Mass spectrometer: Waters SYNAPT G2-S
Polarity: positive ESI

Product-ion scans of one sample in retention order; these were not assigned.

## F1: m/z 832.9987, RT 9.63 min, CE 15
msms <- data.frame(peak_mz = c(253.7422, 285.9573, 355.1678, 397.6578, 500.7454, 530.7640, 542.2437, 546.2867, 584.2808, 611.5189, 671.3217, 677.5512, 693.6414, 759.1784, 782.7222, 794.0073, 795.4907, 797.7966, 799.8624, 800.6675, 810.0028, 828.4280),
  y = c(77, 78, 62, 65, 75, 71, 70, 94, 61, 85, 75, 59, 87, 91, 71, 58, 90, 62, 59, 70, 64, 100))

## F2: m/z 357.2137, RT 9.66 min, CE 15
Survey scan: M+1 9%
msms <- data.frame(peak_mz = c(114.9507, 176.9360, 196.9505, 202.1056, 204.8948, 206.8374, 209.9965, 216.8550, 234.9103, 234.9544, 235.8291, 252.9670, 259.0949, 276.9850, 276.9993, 278.0124, 295.0059, 295.0171, 298.0134, 313.0202, 313.0265, 339.1483),
  y = c(21, 48, 24, 26, 27, 19, 29, 20, 24, 35, 24, 29, 26, 44, 95, 20, 100, 81, 19, 22, 20, 24))

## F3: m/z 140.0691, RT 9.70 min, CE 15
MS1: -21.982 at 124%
msms <- data.frame(peak_mz = c(100.9573, 112.7999),
  y = c(100, 84))

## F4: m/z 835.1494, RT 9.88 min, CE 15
msms <- data.frame(peak_mz = c(110.0721, 129.1033, 169.0601, 173.1283, 235.1193, 249.0976, 707.3593, 721.3657, 741.3674, 756.1389, 768.2228, 781.1508, 781.3996, 790.6605, 799.5707, 807.3307, 809.1806, 817.4496, 820.7287, 821.5953, 831.6779, 832.7704),
  y = c(100, 78, 22, 18, 16, 19, 28, 17, 16, 16, 31, 34, 17, 16, 17, 15, 19, 22, 21, 27, 25, 18))

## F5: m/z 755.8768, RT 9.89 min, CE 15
msms <- data.frame(peak_mz = c(110.0719, 129.1039, 130.0500, 173.1307, 207.1254, 240.1309, 366.1381, 495.7612, 506.7312, 617.4962, 663.2986, 712.3360, 714.9247, 718.5582, 723.7877, 729.9337, 731.8665, 744.0565, 744.1079, 749.1191, 751.6789, 754.3613),
  y = c(100, 75, 34, 19, 20, 34, 21, 24, 26, 19, 21, 22, 27, 30, 23, 21, 25, 27, 29, 20, 53, 28))

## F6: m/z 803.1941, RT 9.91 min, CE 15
msms <- data.frame(peak_mz = c(110.0720, 129.0648, 129.1019, 130.0527, 147.0758, 169.0592, 169.1361, 173.1295, 240.1373, 498.2328, 755.6241, 772.6960, 778.5153, 784.3713, 788.3746, 790.0891, 797.1671, 798.0487, 799.0181, 800.3873, 801.0497, 801.1399),
  y = c(86, 19, 100, 32, 20, 25, 22, 25, 28, 19, 24, 25, 23, 20, 35, 21, 19, 30, 38, 20, 26, 22))

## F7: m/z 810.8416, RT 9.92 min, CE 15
msms <- data.frame(peak_mz = c(110.0717, 129.1021, 130.0516, 147.0782, 169.0985, 169.1357, 643.3251, 712.0934, 738.7998, 740.2140, 746.7482, 762.6227, 764.4858, 771.8955, 773.3825, 779.2559, 780.6306, 784.3704, 785.0289, 792.6060, 799.8889, 807.3837),
  y = c(100, 64, 43, 21, 18, 18, 20, 22, 23, 22, 20, 31, 18, 31, 22, 18, 18, 21, 21, 30, 19, 24))

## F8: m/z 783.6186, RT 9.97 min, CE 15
msms <- data.frame(peak_mz = c(110.0720, 129.1033, 130.0519, 136.0619, 235.1217, 380.1916, 607.9840, 626.9152, 638.5500, 719.1041, 738.2186, 744.3635, 748.0838, 750.4746, 760.3581, 766.9457, 769.8714, 773.3680, 774.3290, 780.0890, 781.1514, 781.6816),
  y = c(100, 91, 43, 32, 22, 27, 24, 22, 24, 23, 27, 30, 29, 32, 25, 29, 23, 25, 54, 24, 31, 26))

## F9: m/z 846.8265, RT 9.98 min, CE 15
msms <- data.frame(peak_mz = c(110.0717, 129.0664, 129.1031, 147.0774, 780.3785, 799.8791, 811.7075, 821.4510, 822.2568, 832.5163, 838.3319, 838.6039, 838.7709, 838.8591, 839.3186, 840.6393, 842.0786, 843.4042, 843.9127, 843.9432, 844.6162, 845.0041),
  y = c(72, 35, 85, 49, 34, 34, 66, 59, 46, 39, 92, 41, 92, 47, 37, 44, 50, 60, 42, 49, 43, 100))

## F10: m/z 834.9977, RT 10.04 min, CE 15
msms <- data.frame(peak_mz = c(110.0721, 129.0685, 129.1015, 453.5472, 471.2589, 559.7518, 707.3699, 708.6100, 717.7753, 739.1473, 749.3843, 756.3846, 756.9005, 761.0520, 781.1494, 781.1642, 822.4102, 828.0137, 831.4459, 832.0225, 832.2613, 832.9075),
  y = c(100, 32, 68, 44, 31, 38, 39, 41, 32, 36, 38, 62, 32, 37, 48, 34, 32, 36, 66, 74, 44, 34))

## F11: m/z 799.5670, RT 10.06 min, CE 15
msms <- data.frame(peak_mz = c(110.0717, 129.1027, 130.0511, 169.1364, 197.1253, 235.1189, 553.2269, 631.2930, 647.3205, 686.3423, 722.3741, 722.9310, 725.1651, 743.0651, 783.1777, 783.2380, 783.6147, 788.2007, 788.8124, 788.9699, 789.9287, 793.3893),
  y = c(100, 78, 50, 48, 32, 34, 43, 35, 35, 39, 32, 37, 34, 32, 57, 35, 31, 41, 32, 36, 41, 36))

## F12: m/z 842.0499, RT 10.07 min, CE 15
msms <- data.frame(peak_mz = c(110.0722, 129.1033, 130.0515, 748.1323, 749.8542, 779.2715, 781.4958, 799.5286, 801.8566, 804.1232, 806.1237, 807.0336, 816.9360, 818.7007, 824.2432, 826.2820, 830.6989, 835.6249, 836.4055, 839.1102, 839.6171, 840.5188),
  y = c(100, 63, 61, 54, 46, 48, 43, 44, 47, 66, 45, 51, 41, 56, 49, 82, 42, 43, 46, 58, 49, 53))
